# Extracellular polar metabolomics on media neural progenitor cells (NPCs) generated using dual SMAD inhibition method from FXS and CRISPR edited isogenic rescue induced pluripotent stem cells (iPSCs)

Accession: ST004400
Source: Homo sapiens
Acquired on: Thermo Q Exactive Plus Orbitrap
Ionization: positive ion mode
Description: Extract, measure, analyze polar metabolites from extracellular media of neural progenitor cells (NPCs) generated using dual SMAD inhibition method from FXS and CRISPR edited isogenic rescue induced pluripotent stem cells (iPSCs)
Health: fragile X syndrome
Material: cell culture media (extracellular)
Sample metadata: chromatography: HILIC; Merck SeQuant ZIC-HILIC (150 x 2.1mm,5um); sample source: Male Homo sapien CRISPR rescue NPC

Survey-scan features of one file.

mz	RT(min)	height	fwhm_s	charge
136.067	0.10	7.5e4	20	-
150.077	0.17	4.3e5	38	-
215.081	0.17	5.2e4	9	-
223.065	0.17	5.1e4	17	-
226.118	0.17	4.2e4	13	-
200.139	0.19	4.2e4	9	-
223.165	0.22	3.8e4	12	-
91.055	0.24	2.2e5	10	-
163.050	0.24	6.9e4	33	-
428.275	0.24	5.0e4	26	-
219.087	0.24	5.0e4	13	-
192.065	0.24	4.9e4	14	-
145.985	0.24	4.1e4	13	-
132.056	0.24	4.0e4	12	-
166.134	0.24	3.9e4	14	-
245.113	0.27	4.8e4	13	-
245.149	0.29	5.2e4	19	-
89.060	0.29	4.5e4	13	-
339.373	0.29	4.1e4	13	-
122.086	0.31	3.9e4	6	-
663.453	0.34	5.2e4	17	-
133.079	0.34	4.9e4	17	-
91.055	0.36	2.0e5	9	-
136.056	0.36	7.9e4	14	-
161.128	0.36	4.4e4	7	-
150.074	0.36	4.3e4	23	-
122.060	0.36	4.1e4	10	-
191.092	0.39	6.6e4	22	-
279.059	0.39	6.5e4	22	-
251.248	0.39	4.8e4	17	-
140.107	0.39	4.5e4	12	-
235.107	0.41	5.2e4	26	-
164.067	0.41	4.9e4	29	-
432.280	0.43	7.4e4	82	-
136.067	0.46	6.7e4	14	-
116.082	0.46	5.1e4	9	-
476.306	0.46	4.9e4	26	-
113.060	0.46	4.9e4	25	-
156.065	0.46	4.5e4	14	-
239.211	0.48	6.1e4	12	-
203.139	0.51	6.8e4	7	-
172.169	0.51	4.4e4	14	-
154.072	0.51	4.1e4	10	-
91.055	0.53	2.3e5	7	-
163.108	0.53	5.4e4	17	-
224.139	0.53	4.9e4	19	-
175.119	0.53	4.7e4	6	-
223.064	0.53	4.2e4	10	-
147.092	0.55	5.8e4	63	-
168.138	0.55	3.9e4	12	-
124.052	0.58	6.5e4	14	-
300.201	0.60	4.2e4	10	-
388.341	0.60	3.8e4	12	-
118.082	0.63	1.2e5	35	-
223.074	0.63	5.1e4	10	-
97.040	0.63	5.0e4	39	-
132.056	0.63	4.3e4	22	-
146.117	0.65	8.3e4	100	-
154.050	0.65	7.1e4	68	-
663.453	0.65	5.5e4	12	-
321.131	0.65	5.0e4	16	-
219.087	0.65	4.4e4	9	-
118.082	0.68	1.3e5	45	-
130.154	0.68	9.2e4	16	-
136.056	0.68	8.6e4	61	-
196.133	0.68	5.2e4	74	-
97.029	0.68	4.1e4	14	-
91.055	0.70	2.9e5	10	-
178.131	0.70	1.0e5	72	-
131.156	0.70	7.1e4	23	-
497.235	0.70	6.7e4	66	-
172.112	0.70	5.7e4	30	-
163.133	0.70	5.2e4	27	-
173.071	0.70	4.9e4	16	-
119.035	0.70	4.5e4	12	-
245.113	0.70	4.2e4	13	-
144.927	0.70	3.9e4	19	-
315.017	0.72	6.6e4	35	-
629.314	0.72	6.1e4	71	-
239.248	0.72	5.4e4	25	-
189.066	0.75	4.5e4	30	-
129.055	0.75	4.4e4	13	-
100.051	0.77	8.0e4	63	-
353.145	0.77	5.2e4	13	-
236.103	0.80	5.2e4	9	-
319.072	0.82	6.9e4	22	-
85.040	0.82	5.2e4	30	-
224.103	0.82	5.1e4	7	-
172.169	0.84	4.4e4	10	-
585.288	0.87	7.7e4	46	-
409.183	0.87	7.3e4	78	-
182.165	0.87	6.7e4	39	-
476.306	0.87	5.7e4	20	-
300.201	0.87	5.2e4	23	-
270.109	0.87	4.7e4	7	-
117.066	0.89	7.2e4	66	-
155.093	0.89	5.2e4	20	-
130.154	0.92	1.1e5	27	-
241.118	0.92	5.1e4	16	-
140.034	0.92	5.0e4	27	-
453.209	0.94	6.5e4	61	-
241.101	0.94	5.5e4	22	-
196.097	0.94	5.2e4	19	-
244.083	0.96	6.8e4	14	-
122.060	0.96	5.7e4	39	-
132.166	0.96	5.7e4	17	-
132.056	0.96	5.4e4	17	-
227.139	0.96	4.9e4	16	-
215.157	0.96	4.4e4	13	-
137.071	0.99	2.7e5	58	-
192.174	0.99	1.4e5	36	-
208.022	0.99	1.3e5	30	-
283.175	0.99	7.8e4	98	-
163.050	1.01	7.1e4	23	-
207.113	1.01	6.6e4	55	-
206.129	1.01	6.2e4	55	-
147.076	1.01	5.5e4	23	-
233.092	1.01	5.4e4	46	-
128.107	1.01	5.3e4	53	-
135.066	1.01	5.0e4	9	-
168.138	1.01	5.0e4	14	-
177.138	1.04	4.3e4	10	-
245.149	1.06	5.7e4	16	-
239.248	1.08	6.3e4	30	-
151.098	1.11	1.6e5	104	-
112.112	1.11	6.8e4	68	-
129.139	1.11	4.9e4	14	-
223.064	1.11	4.4e4	9	-
116.090	1.13	7.4e4	97	-
172.112	1.13	5.9e4	22	-
193.154	1.13	5.2e4	12	-
154.097	1.16	1.6e5	111	-
122.086	1.16	5.9e4	65	-
113.060	1.16	5.8e4	23	-
184.097	1.16	5.3e4	13	-
192.065	1.16	4.9e4	26	-
192.009	1.16	4.6e4	20	-
73.085	1.16	4.2e4	16	-
94.930	1.18	1.6e5	13	-
208.022	1.18	1.5e5	17	-
176.875	1.18	1.2e5	16	-
252.048	1.18	8.4e4	36	-
277.094	1.18	7.1e4	17	-
241.101	1.18	6.7e4	12	-
176.070	1.18	6.3e4	27	-
409.271	1.18	5.7e4	76	-
207.087	1.20	7.3e4	58	-
146.165	1.20	6.2e4	78	-
100.040	1.20	4.4e4	10	-
84.056	1.20	4.4e4	10	-
71.061	1.23	8.9e4	48	-
213.232	1.23	7.6e4	33	-
213.113	1.23	5.0e4	12	-
136.067	1.25	8.1e4	35	-
140.034	1.25	4.9e4	10	-
237.164	1.25	3.6e4	7	-
150.077	1.30	4.7e5	69	-
203.121	1.30	9.9e4	76	-
337.295	1.30	7.5e4	48	-
72.045	1.30	7.4e4	76	-
541.261	1.30	5.9e4	25	-
130.123	1.32	4.2e5	78	-
112.039	1.32	1.8e5	105	-
183.076	1.32	8.9e4	39	-
206.067	1.32	6.7e4	101	-
195.076	1.32	6.5e4	104	-
585.287	1.32	6.2e4	40	-
170.092	1.35	6.3e4	68	-
318.077	1.35	6.2e4	78	-
163.108	1.35	5.5e4	39	-
169.108	1.35	5.2e4	23	-
300.201	1.35	4.6e4	29	-
206.154	1.37	4.1e5	43	-
106.086	1.37	2.7e5	101	-
136.067	1.37	7.7e4	12	-
191.092	1.37	6.5e4	48	-
141.138	1.37	6.4e4	92	-
193.154	1.37	6.0e4	26	-
174.112	1.37	6.0e4	89	-
277.104	1.37	5.4e4	12	-
284.196	1.37	5.4e4	19	-
178.108	1.37	4.9e4	48	-
224.139	1.37	4.7e4	25	-
226.118	1.37	4.6e4	12	-
222.149	1.40	6.1e4	39	-
215.157	1.40	5.6e4	29	-
169.061	1.40	4.2e4	10	-
118.092	1.40	4.2e4	14	-
118.082	1.42	1.1e5	56	-
248.077	1.42	8.7e4	107	-
453.209	1.42	7.0e4	36	-
339.373	1.42	6.4e4	65	-
476.306	1.42	6.3e4	10	-
208.133	1.42	5.7e4	26	-
140.070	1.44	1.6e5	33	-
154.072	1.44	8.0e4	61	-
203.139	1.44	7.0e4	68	-
196.097	1.44	6.4e4	27	-
237.123	1.44	5.8e4	39	-
321.131	1.44	5.7e4	23	-
